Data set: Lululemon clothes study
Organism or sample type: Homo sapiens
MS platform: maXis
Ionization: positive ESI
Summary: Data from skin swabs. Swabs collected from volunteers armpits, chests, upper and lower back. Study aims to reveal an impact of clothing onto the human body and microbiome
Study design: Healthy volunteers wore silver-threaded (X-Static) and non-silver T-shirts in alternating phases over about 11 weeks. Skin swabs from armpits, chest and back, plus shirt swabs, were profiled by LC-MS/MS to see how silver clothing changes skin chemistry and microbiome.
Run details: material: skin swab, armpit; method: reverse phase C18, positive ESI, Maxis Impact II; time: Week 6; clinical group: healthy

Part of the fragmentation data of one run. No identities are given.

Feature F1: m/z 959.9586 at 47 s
{"ms2": [[522.768,17],[813.316,15],[850.048,17],[957.951,12],[959.971,100]]}

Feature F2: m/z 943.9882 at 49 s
{"ms2": [[686.939,8],[846.192,10],[902.007,7],[927.842,5],[941.816,4],[943.987,100]]}

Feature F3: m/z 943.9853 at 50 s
{"ms2": [[83.021,17],[234.918,19],[306.868,26],[317.920,15],[407.358,17],[413.924,6],[417.396,9],[635.252,10],[696.339,11],[825.745,8],[825.894,22],[825.957,6],[902.000,11],[943.991,100]]}

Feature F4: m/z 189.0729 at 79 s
{"ms2": [[84.970,90],[118.065,36],[134.935,41],[138.837,15],[142.052,59],[146.063,100],[146.901,64],[147.065,56],[148.957,44],[162.007,54],[165.964,59],[166.987,64],[170.059,72],[170.955,51],[189.073,64]]}

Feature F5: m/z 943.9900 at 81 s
{"ms2": [[280.167,16],[347.366,4],[351.050,11],[371.941,20],[728.593,13],[943.997,100]]}

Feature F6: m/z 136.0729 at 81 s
{"ms2": [[135.046,17],[136.074,100]]}

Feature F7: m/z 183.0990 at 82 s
{"ms2": [[97.973,7],[131.976,6],[137.100,6],[141.961,8],[142.059,6],[159.912,5],[159.968,10],[165.060,5],[165.091,5],[166.987,7],[171.054,6],[177.983,10],[183.099,100]]}

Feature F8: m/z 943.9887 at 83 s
{"ms2": [[356.011,12],[441.386,14],[628.669,14],[651.807,10],[769.107,9],[793.757,12],[805.973,13],[840.171,12],[929.395,8],[943.996,100]]}

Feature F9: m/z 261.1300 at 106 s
{"ms2": [[192.978,19],[193.084,5],[209.075,10],[210.064,9],[231.930,11],[245.064,11],[261.131,100]]}

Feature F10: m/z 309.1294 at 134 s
{"ms2": [[113.066,17],[168.043,20],[171.998,23],[185.077,23],[192.998,24],[196.101,11],[204.132,21],[228.892,19],[230.869,23],[267.067,32],[283.020,20],[290.137,19],[309.132,100]]}

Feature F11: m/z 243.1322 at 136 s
{"ms2": [[86.101,47],[126.097,34],[132.098,21],[136.038,51],[143.105,43],[157.124,31],[169.137,39],[170.984,37],[177.055,50],[182.992,29],[188.961,57],[197.127,100],[207.070,41],[220.998,49],[225.111,37],[227.130,41]]}

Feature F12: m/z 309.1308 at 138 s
{"ms2": [[139.051,18],[161.097,21],[162.014,21],[185.069,13],[200.980,17],[228.223,6],[231.033,15],[247.972,14],[251.020,21],[261.028,16],[265.092,11],[271.921,24],[276.052,27],[297.906,38],[299.010,20],[309.128,100]]}

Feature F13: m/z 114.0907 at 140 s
{"ms2": [[90.946,25],[114.090,100]]}

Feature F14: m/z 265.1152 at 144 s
{"ms2": [[95.089,100],[187.952,72],[194.901,64],[211.064,92],[222.190,80],[230.924,84],[243.023,72],[245.951,60],[252.898,88]]}

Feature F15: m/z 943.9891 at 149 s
{"ms2": [[169.068,13],[186.079,13],[233.069,14],[252.107,18],[298.140,15],[386.092,18],[387.059,14],[406.110,17],[519.419,15],[540.900,10],[657.882,13],[727.427,13],[729.852,11],[754.279,23],[773.361,10],[824.997,11],[835.451,20],[835.924,19],[930.216,17],[941.242,12],[941.396,18],[943.992,100]]}

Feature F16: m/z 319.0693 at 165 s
{"ms2": [[117.058,12],[121.113,10],[144.078,10],[159.092,14],[160.091,14],[160.131,10],[162.090,14],[170.061,11],[186.927,11],[205.098,16],[211.041,14],[212.055,11],[229.040,12],[236.079,14],[251.074,10],[254.176,14],[267.077,17],[273.052,15],[301.061,31],[302.059,13],[317.001,13],[319.068,100]]}

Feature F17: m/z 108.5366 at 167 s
{"ms2": [[98.014,28],[98.512,100]]}

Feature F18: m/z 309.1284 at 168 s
{"ms2": [[79.871,13],[101.064,62],[127.049,26],[139.049,62],[240.114,98],[265.053,62],[269.903,55],[275.150,51],[276.026,64],[290.093,55],[290.905,55],[291.129,68],[292.130,53],[292.892,45],[293.140,19],[301.046,100],[302.173,36],[307.193,32]]}

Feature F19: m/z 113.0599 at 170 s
{"ms2": [[113.060,100],[113.079,14],[113.250,6]]}

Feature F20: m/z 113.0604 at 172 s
{"ms2": [[86.245,22],[113.058,100]]}

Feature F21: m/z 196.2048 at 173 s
{"ms2": [[134.976,10],[140.959,14],[158.963,10],[165.047,17],[172.064,13],[176.982,35],[177.975,8],[196.207,100]]}

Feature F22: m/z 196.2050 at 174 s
{"ms2": [[114.129,6],[124.048,10],[131.974,7],[136.078,6],[137.062,10],[137.092,10],[169.137,10],[170.115,7],[173.981,5],[176.983,9],[177.018,5],[177.973,7],[179.109,11],[196.206,100]]}

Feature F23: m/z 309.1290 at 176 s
{"ms2": [[118.086,31],[139.107,20],[140.872,25],[169.083,19],[173.115,20],[175.128,20],[181.051,25],[220.214,24],[245.754,6],[269.066,24],[274.146,14],[279.944,41],[280.968,40],[284.077,14],[287.103,22],[288.962,28],[307.150,20],[309.132,100]]}

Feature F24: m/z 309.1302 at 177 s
{"ms2": [[157.099,20],[161.128,14],[163.113,15],[174.970,18],[227.208,11],[234.006,15],[248.161,17],[248.927,18],[255.015,14],[281.890,17],[283.789,15],[307.161,11],[309.132,100]]}

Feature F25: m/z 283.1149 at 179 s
{"ms2": [[83.086,9],[105.067,2],[118.995,9],[137.074,7],[141.090,5],[153.096,9],[208.072,7],[208.952,5],[209.165,5],[229.118,7],[237.038,4],[237.066,7],[239.100,6],[239.932,8],[265.154,4],[267.158,6],[269.023,7],[271.922,8],[283.115,100]]}

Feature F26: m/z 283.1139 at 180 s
{"ms2": [[97.107,19],[135.069,13],[137.060,18],[139.098,19],[183.102,12],[193.037,10],[220.129,11],[227.061,10],[237.087,15],[239.124,15],[245.064,22],[246.060,18],[246.160,16],[252.078,13],[253.037,12],[264.904,17],[265.050,14],[266.104,13],[268.054,13],[268.246,17],[281.134,11],[283.114,100]]}

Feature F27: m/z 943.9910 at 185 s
{"ms2": [[219.125,15],[240.104,18],[295.145,14],[346.093,14],[361.071,16],[365.143,13],[369.119,12],[384.032,12],[394.210,20],[485.089,12],[494.879,13],[520.994,26],[545.188,16],[554.935,18],[599.310,17],[607.283,12],[621.822,14],[719.675,12],[797.616,12],[910.381,29],[937.749,16],[943.990,100]]}

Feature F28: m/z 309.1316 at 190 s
{"ms2": [[113.047,19],[155.918,15],[181.028,13],[193.051,25],[196.070,14],[201.065,17],[223.004,21],[232.085,16],[239.081,18],[242.930,26],[249.096,11],[251.080,20],[256.091,12],[260.109,12],[272.882,18],[273.151,16],[307.143,35],[307.186,26],[309.131,100]]}

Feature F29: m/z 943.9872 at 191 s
{"ms2": [[207.137,15],[304.122,17],[325.097,18],[355.095,14],[373.141,20],[377.465,26],[383.167,16],[457.995,24],[479.147,14],[484.791,26],[487.166,13],[493.202,22],[509.698,15],[565.480,20],[640.061,19],[669.694,18],[727.825,26],[740.083,17],[800.201,26],[837.606,20],[883.372,18],[943.991,100]]}

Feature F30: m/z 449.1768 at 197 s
{"ms2": [[220.096,9],[233.080,100],[233.142,20],[234.082,45],[235.059,15],[235.080,15],[239.057,14],[239.087,53],[287.076,12],[306.025,16],[350.084,18],[368.875,10],[372.883,11],[374.820,14],[375.140,11],[403.086,12],[405.205,22],[419.270,16],[431.162,13],[432.213,10],[447.086,11],[447.415,30]]}

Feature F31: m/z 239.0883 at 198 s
{"ms2": [[112.075,5],[129.053,4],[134.099,6],[163.073,6],[165.090,4],[167.018,9],[195.004,6],[205.074,6],[239.089,100]]}

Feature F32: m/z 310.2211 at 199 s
{"ms2": [[117.080,30],[133.081,30],[147.105,100],[173.118,64],[195.112,82],[205.061,61],[216.012,94],[219.081,58],[235.162,55],[241.099,61],[243.903,76],[243.984,73],[251.206,61],[265.128,76],[265.163,100],[267.200,82],[273.059,70],[291.204,64],[293.197,67],[293.939,64],[299.134,85],[305.091,64]]}

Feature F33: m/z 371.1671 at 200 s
{"ms2": [[145.012,23],[178.888,18],[180.035,18],[183.105,24],[205.132,22],[209.049,16],[227.180,22],[230.933,14],[235.030,15],[259.091,19],[261.018,24],[270.206,22],[279.101,15],[283.181,16],[293.068,22],[306.107,17],[351.878,19],[353.022,18],[356.187,22],[369.196,33],[369.348,15],[371.164,100]]}

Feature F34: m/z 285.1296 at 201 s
{"ms2": [[97.880,14],[101.059,16],[113.061,15],[114.048,5],[130.138,12],[137.944,16],[145.082,15],[183.080,9],[184.173,10],[210.995,21],[220.131,13],[221.063,10],[221.104,11],[230.909,8],[233.135,8],[248.998,12],[250.147,9],[257.990,14],[267.161,14],[277.085,13],[283.262,11],[285.130,100]]}

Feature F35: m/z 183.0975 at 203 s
{"ms2": [[113.964,28],[120.978,21],[147.972,27],[159.969,100],[160.976,31],[161.968,13],[177.986,19],[179.109,28],[179.982,27],[181.057,27],[183.100,37]]}

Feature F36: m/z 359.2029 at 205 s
{"ms2": [[111.084,6],[161.133,5],[172.064,7],[186.127,5],[238.091,3],[239.087,4],[239.214,4],[248.167,7],[257.108,5],[262.869,5],[263.066,3],[266.095,7],[285.082,5],[298.064,5],[315.001,6],[317.156,17],[330.893,5],[331.129,5],[338.962,6],[357.128,5],[357.249,4],[359.204,100]]}

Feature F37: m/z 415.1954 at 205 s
{"ms2": [[151.043,7],[167.002,5],[172.009,5],[178.050,5],[226.093,7],[238.894,8],[261.045,5],[263.082,6],[325.122,10],[328.131,7],[356.861,8],[369.127,5],[370.245,6],[381.266,8],[408.916,5],[413.226,20],[413.358,11],[415.194,100]]}

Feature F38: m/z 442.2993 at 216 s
{"ms2": [[103.073,12],[104.071,19],[129.089,14],[132.102,17],[147.094,11],[173.119,14],[192.053,14],[234.125,10],[249.052,8],[287.015,9],[302.176,9],[333.175,8],[356.853,14],[375.166,12],[390.230,11],[408.066,17],[411.202,19],[415.205,10],[416.915,8],[425.281,12],[426.826,10],[442.297,100]]}

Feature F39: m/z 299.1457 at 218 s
{"ms2": [[125.061,6],[158.091,16],[187.003,9],[200.893,8],[218.895,7],[233.072,6],[239.087,10],[245.123,10],[246.097,6],[252.872,16],[257.245,6],[264.142,11],[269.922,8],[276.903,9],[281.157,8],[297.133,14],[297.241,12],[299.145,100]]}

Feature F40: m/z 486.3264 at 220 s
{"ms2": [[85.058,16],[103.076,42],[129.093,21],[133.088,15],[147.098,14],[148.103,15],[175.097,14],[205.035,13],[218.145,12],[235.156,13],[239.084,12],[288.918,13],[309.988,13],[338.156,10],[359.212,18],[399.276,13],[411.085,11],[417.209,13],[457.045,11],[468.285,10],[469.320,12],[486.325,100]]}

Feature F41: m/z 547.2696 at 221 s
{"ms2": [[103.076,9],[141.090,8],[209.084,10],[328.922,10],[338.107,9],[339.116,9],[361.772,11],[374.820,7],[376.178,11],[382.777,8],[397.150,9],[424.817,7],[426.078,7],[471.484,11],[496.822,8],[511.389,9],[526.994,7],[527.991,9],[544.068,10],[544.793,10],[545.296,41],[547.271,100]]}

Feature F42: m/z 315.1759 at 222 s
{"ms2": [[121.035,11],[130.052,24],[133.063,14],[149.060,22],[237.047,15],[275.903,16],[297.202,17],[299.145,10],[313.165,12],[315.179,100]]}

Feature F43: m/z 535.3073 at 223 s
{"ms2": [[103.078,4],[113.966,4],[134.089,4],[178.888,4],[239.081,6],[248.917,4],[269.902,4],[311.813,5],[317.849,4],[369.372,5],[374.257,4],[410.839,6],[426.317,5],[454.935,4],[457.198,3],[493.262,7],[494.260,5],[501.159,4],[513.079,4],[516.559,5],[532.364,4],[535.308,100]]}

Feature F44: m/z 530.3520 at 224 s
{"ms2": [[103.076,18],[117.093,11],[173.121,26],[177.108,19],[191.127,13],[249.904,13],[262.175,13],[283.084,14],[297.920,12],[299.927,10],[299.975,15],[313.137,11],[335.174,11],[341.217,11],[367.228,18],[379.169,10],[380.738,12],[402.162,11],[432.909,18],[471.198,10],[497.221,12],[530.353,100]]}

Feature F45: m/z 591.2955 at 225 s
{"ms2": [[173.073,16],[180.086,17],[261.131,11],[281.144,14],[303.098,11],[314.079,14],[321.095,13],[333.179,12],[333.801,16],[337.087,13],[413.017,23],[489.005,17],[490.362,14],[490.406,12],[536.841,17],[550.950,13],[571.414,12],[582.772,17],[588.255,12],[588.355,20],[589.331,60],[591.296,100]]}

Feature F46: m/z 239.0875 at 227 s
{"ms2": [[123.063,10],[184.977,7],[217.020,7],[221.134,7],[222.086,7],[239.089,100]]}

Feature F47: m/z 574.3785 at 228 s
{"ms2": [[103.076,37],[129.080,24],[129.096,24],[130.075,16],[173.105,17],[189.112,14],[246.107,14],[263.160,20],[296.094,22],[298.116,20],[299.158,14],[299.196,17],[320.086,21],[329.106,19],[395.477,16],[449.827,15],[463.878,22],[538.800,19],[557.369,16],[562.179,27],[566.940,18],[574.379,100]]}

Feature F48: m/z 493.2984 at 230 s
{"ms2": [[157.099,22],[181.071,20],[213.156,25],[226.114,21],[232.100,21],[240.108,22],[249.077,22],[251.826,21],[273.066,20],[296.142,25],[340.037,18],[346.131,18],[352.869,19],[355.196,19],[362.826,17],[365.166,28],[390.451,28],[393.448,25],[441.068,32],[450.005,20],[451.882,27],[493.296,100]]}

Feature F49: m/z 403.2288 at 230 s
{"ms2": [[169.083,10],[206.069,14],[214.119,13],[219.999,9],[226.182,9],[227.127,12],[231.091,17],[231.124,11],[245.136,14],[311.177,10],[337.110,11],[337.157,9],[373.090,7],[377.341,15],[384.040,13],[385.237,15],[386.851,7],[387.198,13],[388.836,8],[401.212,7],[401.292,9],[403.230,100]]}

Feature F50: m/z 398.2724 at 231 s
{"ms2": [[103.074,20],[117.091,14],[145.041,11],[146.029,15],[147.106,19],[152.043,8],[191.125,14],[239.082,11],[242.046,8],[247.085,12],[298.071,8],[310.093,18],[323.204,9],[333.925,12],[339.813,15],[342.226,12],[350.174,8],[351.221,9],[362.314,11],[396.686,15],[396.721,11],[398.278,100]]}

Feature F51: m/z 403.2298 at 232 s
{"ms2": [[143.067,4],[170.092,6],[195.029,5],[208.098,4],[213.112,4],[225.112,4],[232.185,4],[245.136,4],[251.033,6],[257.150,4],[299.107,7],[315.174,4],[327.122,4],[336.222,4],[345.154,4],[345.224,4],[346.379,5],[347.203,4],[367.206,5],[397.738,9],[401.182,6],[403.231,100]]}

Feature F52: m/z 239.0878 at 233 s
{"ms2": [[158.979,16],[167.077,15],[172.997,14],[194.906,15],[215.023,12],[221.158,12],[229.190,4],[239.090,100]]}

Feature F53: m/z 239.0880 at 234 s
{"ms2": [[125.095,13],[135.076,8],[195.101,8],[199.102,9],[207.099,7],[239.090,100]]}

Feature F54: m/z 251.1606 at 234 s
{"ms2": [[91.056,20],[113.098,17],[123.030,19],[155.009,14],[159.125,16],[161.017,11],[183.021,21],[193.120,22],[219.108,16],[227.951,18],[231.145,24],[233.124,27],[234.956,21],[235.743,9],[251.160,100]]}

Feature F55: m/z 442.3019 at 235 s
{"ms2": [[103.075,17],[104.079,26],[147.102,36],[177.063,12],[177.108,20],[199.122,17],[239.092,15],[253.136,12],[269.173,14],[281.101,11],[297.123,14],[308.986,11],[329.926,32],[365.083,20],[389.869,16],[398.266,20],[407.833,11],[413.916,12],[418.112,15],[425.113,11],[426.181,20],[442.300,100]]}

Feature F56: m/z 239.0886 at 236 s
{"ms2": [[106.040,17],[159.087,19],[163.073,16],[164.081,17],[197.014,20],[203.041,20],[218.948,25],[239.088,100]]}

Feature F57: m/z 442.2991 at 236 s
{"ms2": [[103.075,34],[104.079,14],[121.067,19],[147.103,12],[159.099,15],[186.919,13],[191.133,14],[228.070,15],[249.052,11],[265.160,13],[320.093,14],[338.064,16],[339.193,10],[343.882,11],[364.866,11],[373.344,12],[386.115,17],[409.871,17],[410.867,14],[426.309,11],[435.141,13],[442.300,100]]}

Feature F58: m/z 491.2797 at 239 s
{"ms2": [[104.071,4],[131.976,3],[169.080,4],[185.074,3],[186.081,3],[228.196,3],[285.112,4],[293.161,3],[305.140,4],[317.158,3],[319.929,4],[320.146,3],[322.810,5],[323.146,3],[345.871,4],[361.878,3],[368.871,3],[407.230,3],[426.847,4],[433.240,3],[488.335,4],[491.283,100]]}

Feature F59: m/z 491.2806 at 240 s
{"ms2": [[143.119,13],[222.116,17],[225.153,26],[239.084,15],[257.156,22],[268.090,17],[275.083,14],[301.158,12],[313.165,15],[319.171,12],[377.221,15],[380.139,18],[390.813,21],[391.258,19],[405.203,15],[424.887,17],[445.130,12],[459.240,18],[488.337,22],[488.771,16],[489.229,14],[491.286,100]]}

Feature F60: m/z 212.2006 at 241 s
{"ms2": [[133.109,100],[134.944,53],[147.118,88],[153.096,80]]}
